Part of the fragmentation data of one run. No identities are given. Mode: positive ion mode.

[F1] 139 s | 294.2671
strong (>30%): 294.2662
medium (5-30%): 81.0352 85.0310 105.0388 109.0720 119.0565 123.0896 133.0719 147.0900 161.1093

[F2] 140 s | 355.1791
strong (>30%): 355.1786
medium (5-30%): 337.1745 339.1828
weak (<5%): 129.0397 143.0593 145.0744 147.0553 171.0920 181.0823 197.1138

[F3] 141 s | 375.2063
strong (>30%): 197.1120 357.1924 373.1918 375.2058
medium (5-30%): 119.0565 145.0745 157.0779 203.0875 297.1313 355.1789

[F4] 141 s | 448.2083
strong (>30%): 384.2065 448.2082
medium (5-30%): 136.0468 208.1107 272.1260 341.1721 385.2128 389.2207 433.1847
weak (<5%): 445.2167

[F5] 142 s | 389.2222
strong (>30%): 339.1831 357.1948 389.2227
medium (5-30%): 340.1875 341.1919 358.1996 371.2096 387.2071
weak (<5%): 359.1814 387.1652

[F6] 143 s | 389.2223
strong (>30%): 339.1833 357.1948 389.2225
medium (5-30%): 340.1873 358.1967 387.1718 387.2056
weak (<5%): 313.1698 359.1855 359.2045

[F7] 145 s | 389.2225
strong (>30%): 339.1828 357.1931 387.2059 389.2227
medium (5-30%): 145.0773 340.1861 341.1868 369.1587 369.1941 387.1738

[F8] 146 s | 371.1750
strong (>30%): 371.1737
medium (5-30%): 131.0576 157.0766 159.0944 173.0721 229.1068 337.1659 355.1758 369.1613 369.1969

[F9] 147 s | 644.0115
strong (>30%): 325.2037 341.1985
medium (5-30%): 326.2070 327.2147 329.1227 339.1836 342.2022 343.2109 355.1766 644.0082

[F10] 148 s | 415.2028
strong (>30%): 355.1787 357.1937 415.2033
medium (5-30%): 337.1648 339.1822 353.1628 356.1833 357.1214 358.1972 413.1912

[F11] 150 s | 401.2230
strong (>30%): 401.2228
medium (5-30%): 341.1992
weak (<5%): 107.0563 169.0807 339.1819 340.1877 342.2016 343.2046 399.1712 399.2068

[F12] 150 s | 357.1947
strong (>30%): 339.1834 357.1939
medium (5-30%): 131.0585 147.0929 157.0767 183.0944 340.1862 341.1962 355.1800 355.2154

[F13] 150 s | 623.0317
strong (>30%): 540.0035 623.0326
medium (5-30%): 393.9627 413.9713 415.9659 455.9838 475.9891 477.9868 541.0052 558.0166

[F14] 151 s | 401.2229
strong (>30%): 401.2226
medium (5-30%): 341.1988
weak (<5%): 339.1474 339.1787 342.2028 343.2049 399.1707 399.2054

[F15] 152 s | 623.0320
strong (>30%): 540.0045 623.0317
medium (5-30%): 331.9420 393.9650 413.9697 415.9675 455.9830 475.9894 477.9852 558.0156

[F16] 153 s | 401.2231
strong (>30%): 401.2229
medium (5-30%): 339.1834 341.2000 399.2064
weak (<5%): 91.0211 183.0948 339.1453 340.1549 342.2033 359.2204

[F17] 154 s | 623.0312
strong (>30%): 477.9851 540.0038 623.0311
medium (5-30%): 393.9630 413.9701 415.9671 455.9834 475.9906 541.0062 558.0140

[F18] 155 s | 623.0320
strong (>30%): 540.0040 623.0320
medium (5-30%): 393.9628 413.9708 415.9676 455.9832 475.9896 477.9843 541.0057 558.0143

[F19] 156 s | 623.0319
strong (>30%): 540.0042 623.0326
medium (5-30%): 393.9646 413.9698 415.9666 455.9836 475.9894 477.9851 541.0079 558.0134

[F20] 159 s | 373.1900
strong (>30%): 371.1749 373.1897
medium (5-30%): 105.0400 119.0582 131.0582 145.0750 157.0776 159.0924 209.1148 353.1671

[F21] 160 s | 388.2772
strong (>30%): 109.0711 119.0582 133.0722 135.0528 195.0995 253.1413 327.1835 341.1715 345.1995 371.1716

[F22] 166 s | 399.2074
strong (>30%): 399.2075
medium (5-30%): 339.1830
weak (<5%): 95.0530 143.0595 145.0771 157.0773 243.1163 303.1437 340.1882 341.1991

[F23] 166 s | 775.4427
strong (>30%): 399.2072
medium (5-30%): 400.2101 401.2221 415.2021
weak (<5%): 387.1699 402.2239

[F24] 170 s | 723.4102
strong (>30%): 373.1900
medium (5-30%): 313.1302 355.1796 357.1944 371.1743 374.1942 375.2020 387.1709 387.2054 389.1830

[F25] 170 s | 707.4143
strong (>30%): 357.1946 373.1901
medium (5-30%): 339.1833 355.1790 356.1825 358.1980 359.2062 371.1740 374.1943
weak (<5%): 313.1306

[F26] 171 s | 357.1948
strong (>30%): 357.1946
medium (5-30%): 337.1689 339.1815 355.1799
weak (<5%): 145.0759 157.0785 171.0943 338.1686 340.1856 341.1999

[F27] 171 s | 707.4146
strong (>30%): 357.1949 373.1907
medium (5-30%): 355.1791 356.1830 358.1984 374.1938
weak (<5%): 359.2054 371.1744 375.1975

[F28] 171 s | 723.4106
strong (>30%): 373.1906
medium (5-30%): 355.1782 357.1946 371.1748 374.1944 387.1716 387.2068 388.2094 389.1831
weak (<5%): 358.1984

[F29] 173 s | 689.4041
strong (>30%): 355.1790 357.1947
medium (5-30%): 337.1670 356.1826 358.1980 359.2095 373.1905
weak (<5%): 339.1840 341.1996 371.1732

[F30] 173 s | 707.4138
strong (>30%): 355.1789 357.1946 373.1905
medium (5-30%): 356.1826 358.1984 359.2063 371.1739 374.1936 375.1985 389.2217

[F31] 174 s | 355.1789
strong (>30%): 339.1834 355.1781
medium (5-30%): 131.0584 145.0753 337.1661 353.1642
weak (<5%): 119.0570 157.0759 159.0948 338.1664

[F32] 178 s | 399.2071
strong (>30%): 399.2067
medium (5-30%): 339.1819
weak (<5%): 145.0744 183.0928 337.1714 340.1862 341.1970 357.1966 369.1978 397.1934

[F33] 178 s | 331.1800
strong (>30%): 105.0389 107.0547 131.0570 135.0535 145.0755 149.0708 155.0606 161.0735 173.0736 209.1134

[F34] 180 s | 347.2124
strong (>30%): 105.0391 119.0558 131.0579 145.0757 157.0769 159.0926 161.0726 169.0775 171.0954 187.0914

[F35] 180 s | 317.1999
strong (>30%): 105.0398 107.0547 119.0568 131.0588 133.0743 145.0758 147.0910 157.0774 159.0927 171.0939

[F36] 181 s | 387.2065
strong (>30%): 387.2067
medium (5-30%): 341.1700 385.1537 385.1904
weak (<5%): 119.0579 145.0765 161.0709 233.0982 369.1979 370.1683

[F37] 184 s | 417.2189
strong (>30%): 339.1830 357.1944 417.2180
medium (5-30%): 321.1718 340.1867 355.1753 358.1978 381.1958 399.2077 415.2005

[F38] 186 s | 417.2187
strong (>30%): 321.1717 339.1841 357.1950 417.2182
medium (5-30%): 340.1857 355.1766 358.1972 381.1932 399.2053 415.2025

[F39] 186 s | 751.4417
strong (>30%): 357.1947 387.2063 417.2196
medium (5-30%): 369.1941 373.1896 399.2083 413.1882 414.1908 415.1996 418.2234

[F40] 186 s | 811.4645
strong (>30%): 417.2178 418.2213
medium (5-30%): 339.1848 357.1950 399.2082 413.1903 414.1908 415.1994 419.2332 445.2167

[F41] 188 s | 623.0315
strong (>30%): 540.0040 623.0316
medium (5-30%): 393.9633 413.9714 415.9675 455.9826 475.9897 477.9844 541.0054 558.0164

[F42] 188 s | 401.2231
strong (>30%): 401.2231
medium (5-30%): 399.2069
weak (<5%): 157.0777 243.1195 303.1430 313.1285 339.1472 339.1811 341.1990 342.2012

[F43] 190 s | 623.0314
strong (>30%): 477.9857 540.0040 623.0314
medium (5-30%): 393.9650 413.9709 415.9673 455.9847 475.9906 541.0066 558.0149

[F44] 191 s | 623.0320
strong (>30%): 540.0040 623.0322
medium (5-30%): 393.9638 413.9706 415.9666 455.9837 475.9901 477.9844 541.0090 558.0160

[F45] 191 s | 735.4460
strong (>30%): 357.1949 385.1906 386.1948 401.2230
medium (5-30%): 355.1795 358.1978 373.1904 387.2045 399.2081 402.2240

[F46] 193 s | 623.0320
strong (>30%): 540.0038 623.0314
medium (5-30%): 331.9434 393.9646 413.9694 455.9819 475.9893 477.9850 541.0049 558.0153

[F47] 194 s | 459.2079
strong (>30%): 277.1408
medium (5-30%): 111.0617 165.0310 262.1163 276.1328 278.1432 459.2076
weak (<5%): 208.0770 457.3288

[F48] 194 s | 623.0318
strong (>30%): 540.0041 623.0317
medium (5-30%): 393.9638 413.9710 415.9667 455.9833 475.9884 477.9850 541.0087 558.0160

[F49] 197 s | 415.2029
strong (>30%): 353.1636 355.1776 371.1729 413.1868 415.2027
medium (5-30%): 337.1676 354.1675 356.1824 357.1914 372.1779

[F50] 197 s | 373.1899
strong (>30%): 371.1744 373.1893
medium (5-30%): 313.1306 353.1621 355.1774
weak (<5%): 131.0572 133.0758 143.0602 161.0734 173.0735

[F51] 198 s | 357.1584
strong (>30%): 297.1339 357.1583
medium (5-30%): 145.0757 197.1125 257.1392 298.1367 355.1775
weak (<5%): 157.0771 159.0932 169.0778

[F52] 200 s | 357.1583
strong (>30%): 297.1336 357.1583
medium (5-30%): 298.1374 355.1796
weak (<5%): 197.1122 257.1380

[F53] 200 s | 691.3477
strong (>30%): 357.1582
medium (5-30%): 297.1341 358.1615
weak (<5%): 298.1373 355.1787

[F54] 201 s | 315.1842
strong (>30%): 105.0395 119.0565 131.0586 133.0745 143.0594 145.0757 157.0770 161.0731 163.0517 169.0777

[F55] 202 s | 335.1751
strong (>30%): 105.0387 119.0569 143.0601 145.0756 149.0715 157.0771 159.0937 161.0726 197.1121 257.1384

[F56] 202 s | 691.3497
strong (>30%): 357.1583 357.1923
medium (5-30%): 297.1333 355.1779 355.2143 356.1798 358.1620 358.1982 359.2067
weak (<5%): 373.1873

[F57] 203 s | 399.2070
strong (>30%): 339.1825 399.2071
medium (5-30%): 340.1881 341.1993 357.1626 381.1989 397.1894
weak (<5%): 131.0582 157.0804 342.2019

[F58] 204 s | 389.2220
strong (>30%): 387.2066 389.2215
medium (5-30%): 131.0582 157.0785
weak (<5%): 105.0395 145.0746 173.0728 183.0955 197.1133 339.1823

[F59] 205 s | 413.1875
strong (>30%): 353.1635 413.1867
medium (5-30%): 201.0692 309.1695 354.1665 355.1778 356.1811 357.1633 369.1959 373.1894

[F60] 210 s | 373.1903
strong (>30%): 371.1733 373.1909
medium (5-30%): 157.0788 159.0933 195.0976 197.1158 251.1662 297.1730 329.1631 355.1765

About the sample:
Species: Sarcophyton glaucum
Acquired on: maXis
Preparation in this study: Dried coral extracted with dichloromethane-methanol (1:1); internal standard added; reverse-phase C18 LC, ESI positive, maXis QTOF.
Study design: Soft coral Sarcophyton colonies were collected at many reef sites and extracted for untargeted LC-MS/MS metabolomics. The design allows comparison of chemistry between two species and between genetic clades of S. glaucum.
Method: C18 reverse phase, ESI positive, maXis
Genotype: clade F
Extract: dichloromethane-methanol (1:1)
Material: soft coral tissue, dried
Latitude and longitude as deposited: 7.27 N, 134.53 E
Data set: Sarcophyton coral samples from Palau
MassIVE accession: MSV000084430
